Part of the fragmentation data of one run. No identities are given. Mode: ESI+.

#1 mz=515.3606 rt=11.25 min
strong (>30%): 515.359
medium (5-30%): 158.965 226.956 243.946
weak (<5%): 90.978 175.036 184.886 469.316 513.342

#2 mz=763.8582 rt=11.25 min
strong (>30%): 226.955 763.851
medium (5-30%): 87.046 158.967 175.136 200.126 203.131 216.927 258.169 261.175 362.925 417.251
weak (<5%): 90.978 287.188

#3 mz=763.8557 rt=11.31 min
strong (>30%): 226.954 763.852
medium (5-30%): 87.045 158.966 175.138 200.124 203.133 216.926 233.176 261.177 352.901 417.246 496.335 583.393

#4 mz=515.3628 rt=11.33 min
strong (>30%): 515.359
medium (5-30%): 90.978 107.967 158.968 175.036 226.953 243.944
weak (<5%): 469.315

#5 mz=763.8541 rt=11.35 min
strong (>30%): 226.954 763.847
medium (5-30%): 87.046 158.967 200.123 203.129 216.926 218.920 420.887 447.300 505.339 563.380 727.481 727.982

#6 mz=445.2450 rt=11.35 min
strong (>30%): 445.243
medium (5-30%): 90.979 107.966 158.967 175.036 399.238 443.334

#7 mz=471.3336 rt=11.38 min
strong (>30%): 471.335
medium (5-30%): 135.006
weak (<5%): 469.393

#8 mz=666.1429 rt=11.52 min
strong (>30%): 87.043 117.091 158.966 175.134 226.954 389.254 409.270 438.291 447.297 467.315 505.339 525.358 563.377 621.420

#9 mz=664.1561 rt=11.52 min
strong (>30%): 87.044 158.964 226.953 389.254 409.268 409.770 438.291 447.295 467.311 467.817 496.335 505.337 563.381 621.422

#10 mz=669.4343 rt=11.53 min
strong (>30%): 667.459 667.795
medium (5-30%): 666.776 667.112 669.436
weak (<5%): 158.965 226.953 389.252 409.274 438.287 447.295 505.336 563.381 621.421

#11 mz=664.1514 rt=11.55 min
strong (>30%): 87.046 117.091 175.134 226.953 389.256 409.268 438.292 447.298 467.310 496.330 505.335 525.354 563.382 621.421

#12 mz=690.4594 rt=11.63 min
strong (>30%): 226.953 667.460 667.791 668.132 668.465 687.141 687.482
medium (5-30%): 158.965 216.927 668.791 686.799 687.807 688.156 690.450

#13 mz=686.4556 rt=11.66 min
strong (>30%): 686.455
medium (5-30%): 87.044 90.977 203.132 226.952 667.458 667.794 668.128 668.468
weak (<5%): 133.086 158.966 200.126 683.440 684.457

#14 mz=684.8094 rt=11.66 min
strong (>30%): 87.045 158.967 203.128 226.957 505.334 667.463 670.781 671.129 671.458
medium (5-30%): 90.976 175.135 649.414 667.812 681.471

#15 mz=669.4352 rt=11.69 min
strong (>30%): 667.460 667.795
medium (5-30%): 226.955 666.776 667.110 669.431
weak (<5%): 87.044 158.967 389.254 409.268 438.290 505.334 563.385 667.694

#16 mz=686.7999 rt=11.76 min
strong (>30%): 686.800
medium (5-30%): 87.044 409.271 467.312
weak (<5%): 117.093 175.135 438.289 447.294 496.338 505.339 525.347 667.459 668.126 679.460

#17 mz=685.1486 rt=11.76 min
strong (>30%): 87.045 117.092 175.136 203.129 226.954 233.175 438.291 447.297 467.310 525.354 563.377 621.422 671.452 679.463

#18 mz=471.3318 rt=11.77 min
strong (>30%): 471.333
medium (5-30%): 135.003 200.956 468.544

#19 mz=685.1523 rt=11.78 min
strong (>30%): 87.044 117.093 175.135 389.251 409.271 438.289 447.295 467.311 563.385 621.427 679.465
medium (5-30%): 226.953 496.333 505.334

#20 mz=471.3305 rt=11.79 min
strong (>30%): 471.331
medium (5-30%): 90.977
weak (<5%): 468.545

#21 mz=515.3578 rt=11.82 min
strong (>30%): 515.359
medium (5-30%): 90.976 107.967 158.965 175.037 226.952 243.945 469.313

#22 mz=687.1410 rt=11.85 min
strong (>30%): 687.141
medium (5-30%): 389.252 409.266 438.290 447.296 467.311 679.462
weak (<5%): 117.091 380.248 496.337 505.337 525.352 563.379 621.417

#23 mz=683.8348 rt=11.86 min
strong (>30%): 87.045 117.090 175.134 389.252 409.269 438.289 447.292 467.310 496.328 505.337 525.352 563.379 621.417 679.460

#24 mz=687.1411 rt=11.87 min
strong (>30%): 687.141
medium (5-30%): 447.294
weak (<5%): 117.093 380.250 389.254 409.268 438.290 467.310 496.333 505.335 525.354 563.376 621.424 679.464

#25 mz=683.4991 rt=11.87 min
strong (>30%): 117.090 186.125 380.249 389.250 409.269 438.288 438.792 447.295 467.311 496.335 505.337 563.378 621.422 679.463

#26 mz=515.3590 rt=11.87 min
strong (>30%): 515.357
medium (5-30%): 90.977 107.969 158.965 175.036 226.952
weak (<5%): 106.951 172.981 175.955 176.066 469.312

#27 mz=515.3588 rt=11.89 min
strong (>30%): 515.357
medium (5-30%): 90.976 158.966 175.036 175.955 226.952 513.411
weak (<5%): 184.890 469.318 513.346

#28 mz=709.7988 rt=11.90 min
strong (>30%): 686.810 687.140 687.476 687.807 706.138
medium (5-30%): 162.998 226.953 686.125 686.461 686.743 688.139 706.478 706.807 707.149

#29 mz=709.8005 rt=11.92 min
strong (>30%): 686.807 687.141 687.476 687.813 706.146
medium (5-30%): 158.967 226.954 687.072 688.135 688.479 705.800 706.473 706.812 707.148

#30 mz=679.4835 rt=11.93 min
strong (>30%): 677.409
medium (5-30%): 115.076 117.091 158.966 175.135 200.953 226.952 389.260 409.266 438.291 447.298 496.331 675.952 676.460

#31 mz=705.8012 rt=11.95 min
strong (>30%): 158.965 226.953 686.803 687.137 705.803
medium (5-30%): 87.043 90.977 200.124 203.129 362.931 430.919 687.477 687.826 690.135

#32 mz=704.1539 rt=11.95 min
strong (>30%): 226.952
medium (5-30%): 87.045 90.977 117.092 158.965 200.124 261.175 294.941 362.928 430.916 686.804 687.139 690.136
weak (<5%): 669.435

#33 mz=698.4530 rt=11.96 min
strong (>30%): 158.966 226.953 698.455
medium (5-30%): 87.044 90.977 117.089 203.131 362.930 676.459 696.130 696.807

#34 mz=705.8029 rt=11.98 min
strong (>30%): 226.952 705.803
medium (5-30%): 87.043 158.964 362.928 686.805 687.141 687.472 687.810
weak (<5%): 90.978 200.124 417.250 430.911 690.139

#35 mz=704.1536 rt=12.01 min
strong (>30%): 226.953
medium (5-30%): 87.044 158.965 200.124 203.129 261.173 362.928 690.133
weak (<5%): 90.977 294.943 417.246 687.140 690.484 690.810

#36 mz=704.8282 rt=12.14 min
strong (>30%): 226.952
medium (5-30%): 87.045 90.977 117.091 158.965 294.939 362.928 380.248 389.265 409.275 438.290 467.307 505.339 621.413

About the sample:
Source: Mus musculus
Acquired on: maXis
Preparation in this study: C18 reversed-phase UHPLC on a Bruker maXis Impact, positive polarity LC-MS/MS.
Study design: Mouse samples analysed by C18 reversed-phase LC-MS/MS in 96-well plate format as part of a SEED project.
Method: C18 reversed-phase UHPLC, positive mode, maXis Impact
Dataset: SEED - select analysis files
Repository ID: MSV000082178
